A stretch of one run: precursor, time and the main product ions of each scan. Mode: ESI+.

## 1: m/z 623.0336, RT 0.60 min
m/z: 623.030,393.973,540.005,477.985,455.988,289.944,558.019,413.976,415.972,269.943,351.956,475.991,349.966,331.959,248.977,354.935,457.979,477.004,186.962,416.978,166.088,247.927
Height: 100,69,67,54,44,30,30,29,26,24,21,20,19,18,17,17,16,16,16,16,15,15

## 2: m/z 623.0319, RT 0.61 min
m/z: 623.029,540.009,413.972,477.992,455.991,351.961,290.929,475.988,331.947,393.968,415.963,274.930,558.009,248.913,269.939,267.941,228.975,289.936,333.950,353.962,416.971
Height: 100,83,43,36,33,33,26,24,23,23,22,22,21,21,21,20,20,17,17,14,14

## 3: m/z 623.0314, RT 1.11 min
m/z: 623.034,558.015,540.006,331.951,455.989,333.959,393.973,518.008,475.994,185.946,415.969,416.948,477.992,540.998,289.944,559.017,245.937,457.985,246.919
Height: 100,57,42,40,33,24,24,23,23,22,19,17,17,17,16,16,15,15,13

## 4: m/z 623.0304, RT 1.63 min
m/z: 540.008,623.030,393.969,289.939,558.013,475.989,477.991,331.952,455.992,309.235,245.936,287.943,292.920,416.945,413.975,269.937,309.955,478.996,395.968,456.992,371.958
Height: 100,84,68,54,54,52,47,45,44,39,37,32,32,26,25,25,24,24,22,21,20

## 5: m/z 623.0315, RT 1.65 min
m/z: 623.026,540.004,455.989,558.016,331.951,413.981,393.972,265.946,330.965,337.276,351.960,269.932,395.967,541.006,289.941,475.991,477.989,415.973,478.972,247.937,333.947
Height: 100,80,74,65,51,43,38,31,31,31,29,28,28,27,24,24,24,23,23,21,18

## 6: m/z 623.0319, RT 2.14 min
m/z: 623.033,540.004,477.988,331.956,475.993,558.013,413.979,455.991,411.978,393.972,289.944,332.944,372.953,353.959,287.944,333.957,247.933,391.973,373.969,291.936,290.929
Height: 100,80,63,62,55,49,45,38,31,28,27,27,26,25,25,24,21,21,19,18,18

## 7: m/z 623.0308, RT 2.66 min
m/z: 623.033,540.006,393.973,455.988,475.985,351.959,331.950,558.016,292.921,414.997,477.989,309.242,125.990,415.971,287.948,478.988
Height: 100,76,44,36,28,27,26,26,24,24,23,22,19,17,17,16

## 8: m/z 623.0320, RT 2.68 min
m/z: 623.033,540.004,558.019,475.992,393.968,413.973,329.960,269.939,267.938,415.968,331.960,457.983,286.942,477.993
Height: 100,88,76,57,46,41,40,32,30,28,25,23,22,20

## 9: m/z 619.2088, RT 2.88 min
m/z: 540.007,415.970,475.983,455.989,351.956,393.973,477.992,331.965,413.975,349.965,269.938,274.933
Height: 100,86,84,69,67,62,62,44,43,40,38,38

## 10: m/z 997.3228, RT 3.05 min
m/z: 247.080,187.060,109.029,493.154,169.049,248.084,127.040,655.206,409.129,139.040,229.070,205.066,97.028,571.185,656.214,495.157,637.197,145.051,494.155,638.192,249.083,128.045,817.242
Height: 100,21,17,13,12,12,11,9,8,7,7,4,4,4,3,3,3,3,3,3,3,2,2

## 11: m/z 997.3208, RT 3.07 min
m/z: 247.080,187.060,248.086,109.029,169.048,229.071,493.149,127.038,110.033,409.132,655.211,494.155,656.204
Height: 100,18,15,15,13,12,9,8,5,5,4,4,4

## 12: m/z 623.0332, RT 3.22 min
m/z: 623.030,540.005,331.957,393.968,415.971,475.991,477.986,620.170,291.933,558.019,269.945,413.982,290.970,310.009,311.943,455.989
Height: 100,63,42,42,37,32,31,31,30,29,27,27,24,24,22,22

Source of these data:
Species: Homo sapiens
Mass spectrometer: maXis
Study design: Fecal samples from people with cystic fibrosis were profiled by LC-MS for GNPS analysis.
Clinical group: cystic fibrosis
Material: feces
Dataset: CF Fecal study
